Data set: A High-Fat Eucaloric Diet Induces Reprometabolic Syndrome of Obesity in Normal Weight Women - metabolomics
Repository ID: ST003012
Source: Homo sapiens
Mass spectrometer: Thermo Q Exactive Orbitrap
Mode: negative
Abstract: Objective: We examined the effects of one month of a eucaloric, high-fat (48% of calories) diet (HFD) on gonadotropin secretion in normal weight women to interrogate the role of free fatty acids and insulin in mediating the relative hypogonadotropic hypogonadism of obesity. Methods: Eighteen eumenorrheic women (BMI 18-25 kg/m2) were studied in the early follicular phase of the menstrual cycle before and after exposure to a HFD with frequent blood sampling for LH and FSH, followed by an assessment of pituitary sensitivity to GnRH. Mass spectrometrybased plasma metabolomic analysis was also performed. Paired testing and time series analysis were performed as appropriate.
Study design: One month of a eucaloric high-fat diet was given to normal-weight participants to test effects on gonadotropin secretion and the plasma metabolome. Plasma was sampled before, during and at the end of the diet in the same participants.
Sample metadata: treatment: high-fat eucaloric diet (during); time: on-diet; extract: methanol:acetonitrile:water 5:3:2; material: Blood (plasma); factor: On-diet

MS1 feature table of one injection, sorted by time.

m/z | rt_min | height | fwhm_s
117.931 | 4.70 | 1.0e4 | 15
171.077 | 4.70 | 1.0e4 | 4
208.072 | 4.70 | 1.0e4 | 3
131.016 | 4.70 | 9.3e3 | 3
131.035 | 4.70 | 1.7e4 | 2
221.068 | 4.72 | 1.1e4 | 14
77.013 | 4.72 | 9.5e3 | 3
147.040 | 4.73 | 1.4e4 | 10
131.035 | 4.74 | 1.4e4 | 2
311.902 | 4.74 | 1.0e4 | 6
235.973 | 4.74 | 1.0e4 | 4
146.071 | 4.74 | 9.4e3 | 7
155.009 | 4.76 | 1.0e4 | 13
192.077 | 4.76 | 9.3e3 | 4
131.035 | 4.77 | 1.9e4 | 5
116.934 | 4.77 | 1.5e4 | 11
172.949 | 4.77 | 1.1e4 | 7
207.052 | 4.77 | 1.1e4 | 15
188.887 | 4.77 | 1.0e4 | 8
140.939 | 4.77 | 1.0e4 | 6
105.029 | 4.77 | 9.4e3 | 12
172.997 | 4.78 | 1.0e4 | 8
128.003 | 4.80 | 1.1e4 | 10
218.950 | 4.80 | 1.1e4 | 6
80.000 | 4.80 | 1.1e4 | 8
181.072 | 4.82 | 1.2e4 | 11
194.988 | 4.84 | 1.0e4 | 9
129.066 | 4.85 | 9.4e3 | 8
250.867 | 4.85 | 9.3e3 | 4
115.002 | 4.86 | 1.6e4 | 5
117.931 | 4.86 | 1.0e4 | 14
183.052 | 4.86 | 1.1e4 | 8
90.970 | 4.86 | 9.8e3 | 3
241.870 | 4.86 | 9.7e3 | 2
112.026 | 4.87 | 1.0e4 | 9
93.000 | 4.87 | 9.8e3 | 4
112.022 | 4.87 | 9.6e3 | 9
128.009 | 4.87 | 9.6e3 | 5
370.869 | 4.89 | 9.5e3 | 2
276.879 | 4.92 | 1.0e4 | 5
115.002 | 4.93 | 1.6e4 | 5
172.964 | 4.94 | 1.2e4 | 6
131.035 | 4.95 | 1.8e4 | 8
142.013 | 4.95 | 1.1e4 | 25
122.032 | 4.98 | 1.0e4 | 4
